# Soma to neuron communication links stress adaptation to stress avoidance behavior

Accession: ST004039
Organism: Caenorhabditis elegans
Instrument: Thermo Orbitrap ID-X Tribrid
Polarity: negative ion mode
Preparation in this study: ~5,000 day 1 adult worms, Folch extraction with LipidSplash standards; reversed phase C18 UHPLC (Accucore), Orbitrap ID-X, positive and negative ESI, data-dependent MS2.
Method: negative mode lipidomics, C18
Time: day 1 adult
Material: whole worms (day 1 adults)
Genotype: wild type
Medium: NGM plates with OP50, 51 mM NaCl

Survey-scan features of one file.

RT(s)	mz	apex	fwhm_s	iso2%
669	812.5437	1.9e5	9	-
669	519.2809	1.4e5	536	-
669	657.4730	1.1e5	8	-
669	846.5255	6.1e4	6	-
669	467.3374	5.0e4	21	-
669	393.2127	4.5e4	8	-
671	662.4762	3.0e5	9	-
671	664.3963	2.7e5	9	-
671	365.2673	6.4e4	70	-
672	936.5936	1.4e5	9	-
674	898.5776	6.7e4	8	-
674	519.3172	6.7e4	414	-
674	373.2592	4.5e4	23	-
675	746.5125	3.9e5	8	-
675	742.5386	2.6e5	9	-
675	832.5100	9.2e4	8	-
675	836.5435	9.1e4	9	-
675	740.5238	7.9e4	6	-
677	778.5595	3.4e5	8	-
677	775.5959	1.4e5	9	-
677	683.4890	1.1e5	11	-
677	830.5813	6.2e4	11	-
678	405.2490	5.4e4	46	-
678	796.5489	4.5e4	8	-
680	563.4678	1.6e5	14	-
680	297.0978	5.1e4	18	-
683	1472.0698	1.1e5	23	-
683	842.5371	8.2e4	8	-
683	402.2211	5.2e4	58	-
684	757.5016	1.7e5	9	-
684	782.5332	5.1e4	9	-
684	790.5598	4.9e4	9	-
686	924.5933	2.4e5	14	18
686	770.5336	1.1e5	14	-
686	1474.0751	4.9e4	18	-
686	382.3403	4.8e4	26	-
687	253.1444	1.8e5	588	-
687	587.4891	1.5e5	9	-
687	845.5658	6.2e4	11	-
687	289.9926	4.8e4	21	-
687	561.3280	4.8e4	21	-
689	353.3421	2.2e5	8	-
689	274.1376	7.9e4	569	-
689	886.5783	7.1e4	17	-
689	339.2174	4.5e4	49	-
691	808.5485	2.0e5	9	-
691	758.5333	1.3e5	11	-
692	761.5330	9.8e4	8	-
692	796.5103	8.5e4	6	-
692	1473.0726	8.2e4	20	-
692	330.1638	6.1e4	209	-
692	321.1918	4.8e4	15	-
692	474.2862	4.8e4	12	-
694	790.5385	1.3e5	11	-
694	824.5434	7.9e4	11	-
694	258.1426	4.9e4	40	-
695	898.5778	2.4e5	12	-
695	802.5598	9.1e4	9	-
695	1484.0690	7.7e4	6	-
695	258.1062	5.6e4	172	-
695	676.4915	5.6e4	6	-
697	880.6060	3.2e5	21	19
697	499.2909	5.8e4	417	-
697	819.5500	5.5e4	9	-
698	774.5281	1.4e5	11	-
700	555.3838	3.1e5	9	-
700	780.5539	1.3e5	17	-
700	748.5280	1.1e5	9	-
700	912.5939	5.3e4	6	-
701	788.5892	7.8e4	9	-
701	787.5877	7.7e4	12	-
701	365.2672	6.1e4	14	-
701	391.2334	6.0e4	303	-
701	826.5591	6.0e4	6	-
701	345.1188	4.8e4	21	-
703	742.5382	2.0e5	11	-
703	689.4950	1.8e5	8	-
703	669.5307	1.7e5	9	-
703	645.4731	1.2e5	9	-
703	936.5939	8.6e4	11	-
703	782.5336	6.5e4	6	-
704	643.5516	3.9e5	9	14
704	719.5823	1.9e5	6	-
704	633.5226	1.4e5	6	-
704	640.5521	8.6e4	9	-
704	445.2804	6.0e4	531	-
704	349.1864	5.8e4	24	-
706	614.5362	1.1e5	9	-
706	346.1585	5.1e4	37	-
706	605.3177	4.8e4	27	-
706	321.1918	4.8e4	18	-
707	657.5306	3.4e5	11	-
707	674.5204	1.6e5	8	-
707	713.5119	1.3e5	11	-
707	647.5018	6.3e4	6	-
709	1424.1531	1.1e5	6	-
709	733.5621	9.7e4	9	-
709	654.5309	9.4e4	6	-
709	453.3947	5.4e4	12	-
709	511.4001	4.7e4	79	-
